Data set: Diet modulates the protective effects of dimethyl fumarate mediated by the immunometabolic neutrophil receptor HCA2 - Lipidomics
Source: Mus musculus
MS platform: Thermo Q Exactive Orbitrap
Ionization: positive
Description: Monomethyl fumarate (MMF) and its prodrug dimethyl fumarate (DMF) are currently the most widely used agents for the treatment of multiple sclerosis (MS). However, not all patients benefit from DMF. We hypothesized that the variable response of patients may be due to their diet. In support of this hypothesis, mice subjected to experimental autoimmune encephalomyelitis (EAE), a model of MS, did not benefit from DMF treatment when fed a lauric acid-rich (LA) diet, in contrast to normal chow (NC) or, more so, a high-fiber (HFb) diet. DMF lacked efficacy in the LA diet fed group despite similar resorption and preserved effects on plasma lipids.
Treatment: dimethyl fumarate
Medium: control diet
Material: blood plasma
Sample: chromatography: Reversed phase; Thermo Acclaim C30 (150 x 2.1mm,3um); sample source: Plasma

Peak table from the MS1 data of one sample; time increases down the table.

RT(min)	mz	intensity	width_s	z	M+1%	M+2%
11.33	1574.6646	2.5e6	13	-	-	-
11.33	2414.7557	2.4e6	20	-	-	-
11.33	1607.6808	2.4e6	13	-	-	-
11.33	1581.1633	2.3e6	13	-	-	-
11.33	1626.1686	2.0e6	9	-	-	-
11.33	2030.4672	1.8e6	20	-	-	-
11.33	1974.9663	1.6e6	13	-	-	-
11.33	1560.1924	1.6e6	13	-	-	-
11.39	1576.1276	9.7e6	10	1	109	73
11.39	1585.6524	6.3e6	10	2	127	-
11.39	790.5327	3.9e6	13	1	53	-
11.39	1597.6490	3.6e6	10	1	45	-
11.39	637.5543	2.9e6	13	1	52	-
11.39	1628.1706	2.2e6	14	2	108	-
11.39	840.5836	2.0e6	18	1	68	-
11.39	2023.4582	1.8e6	13	1	90	-
11.39	1568.1651	1.2e6	20	-	-	-
11.39	1645.1646	1.1e6	13	-	-	-
11.44	824.5573	4.1e6	26	1	47	-
11.44	605.5507	3.4e6	13	1	34	-
11.44	1598.1118	3.2e6	10	1	100	-
11.44	1662.1632	2.7e6	20	1	106	65
11.44	794.5689	2.5e6	17	1	58	-
11.44	809.0854	2.4e6	21	-	-	-
11.44	1468.8892	1.7e6	10	1	77	-
11.44	1602.1368	1.6e6	10	1	63	-
11.44	1213.3754	1.4e6	17	2	135	-
11.44	1235.3764	1.3e6	17	2	214	-
11.44	1631.6533	1.0e6	17	-	-	-
11.50	832.5818	1.0e7	27	1	45	-
11.50	827.5893	1.9e6	13	-	-	-
11.50	893.5607	1.8e6	20	1	56	-
11.50	611.5410	1.5e6	20	-	-	-
11.50	753.6124	1.2e6	55	-	-	-
11.50	1667.1254	7.5e5	10	-	-	-
11.50	1635.2190	7.2e5	10	-	-	-
11.50	1269.3640	7.1e5	16	2	150	-
11.56	870.5980	2.9e6	16	1	53	15
11.56	944.5582	2.2e6	20	1	43	-
11.56	1449.0918	2.1e6	13	1	92	64
11.56	866.5389	1.1e6	16	-	-	-
11.56	845.6520	9.8e5	14	-	-	-
11.56	890.5885	9.1e5	16	-	-	-
11.56	1012.5449	8.8e5	16	-	-	-
11.56	1517.9407	7.8e5	13	-	-	-
11.56	756.5553	6.6e5	36	-	-	-
11.56	772.6429	6.4e5	13	-	-	-
11.56	1080.5321	4.8e5	13	-	-	-
11.56	868.5434	4.3e5	13	-	-	-
11.56	938.5858	3.4e5	13	-	-	-
11.61	745.6233	4.4e6	17	1	44	-
11.61	663.4972	3.4e6	13	-	-	-
11.61	658.5408	2.0e6	17	-	-	-
11.61	900.5720	1.3e6	17	1	53	-
11.61	870.6632	1.1e6	17	-	-	-
11.61	639.4968	1.0e6	16	-	-	-
11.61	856.5805	9.7e5	23	1	49	-
11.61	641.5136	8.1e5	13	-	-	-
11.61	804.5505	5.6e5	81	-	-	-
11.66	689.5125	1.0e7	13	1	47	-
11.66	1475.1063	4.1e6	13	1	92	49
11.66	1530.1472	2.9e6	17	1	98	-
11.66	835.6672	2.8e6	17	-	-	-
11.66	740.5571	2.6e6	17	1	42	-
11.66	665.5134	1.9e6	10	-	-	-
11.66	780.5514	1.2e6	72	-	-	-
11.66	1442.8756	1.2e6	13	1	70	-
11.66	758.6058	9.4e5	17	-	-	-
11.66	828.5554	4.4e5	13	-	-	-
11.72	752.5600	1.1e7	16	1	52	-
11.72	796.5843	6.5e6	20	-	-	-
11.72	684.5571	6.0e6	13	1	49	16
11.72	766.5372	5.9e6	13	1	48	-
11.72	844.6181	4.5e6	16	1	48	-
11.72	846.6367	4.3e6	16	1	56	-
11.72	667.5302	2.8e6	13	-	-	-
11.72	788.5203	2.4e6	13	-	-	-
11.72	806.5683	2.2e6	103	1	47	-
11.72	884.6154	1.6e6	17	1	62	-
11.72	774.5434	1.5e6	10	-	-	-
11.72	649.5205	1.4e6	13	-	-	-
11.72	1527.1414	6.3e5	13	-	-	-
11.78	1556.1638	3.8e6	10	1	87	53
11.78	982.6900	3.7e6	13	1	75	-
11.78	790.5603	3.1e6	13	1	44	-
11.78	1501.1205	2.8e6	13	1	81	46
11.78	1579.1472	1.9e6	10	1	90	-
11.78	926.5870	1.8e6	17	1	71	-
11.78	766.5731	1.6e6	20	1	45	-
11.78	1644.1922	1.5e6	17	1	115	-
11.78	1600.1252	1.4e6	13	1	117	-
11.78	864.5739	9.7e5	29	-	-	-
11.78	1603.1566	9.4e5	13	-	-	-
11.78	874.5732	5.6e5	13	-	-	-
11.78	1208.8941	4.5e5	23	-	-	-
11.78	1691.1731	3.7e5	26	-	-	-
11.78	1220.3972	3.1e5	29	-	-	-
11.84	1646.2078	1.0e7	17	1	109	91
11.84	1588.1651	9.0e6	17	1	93	51
11.84	842.6025	6.3e6	20	1	48	-
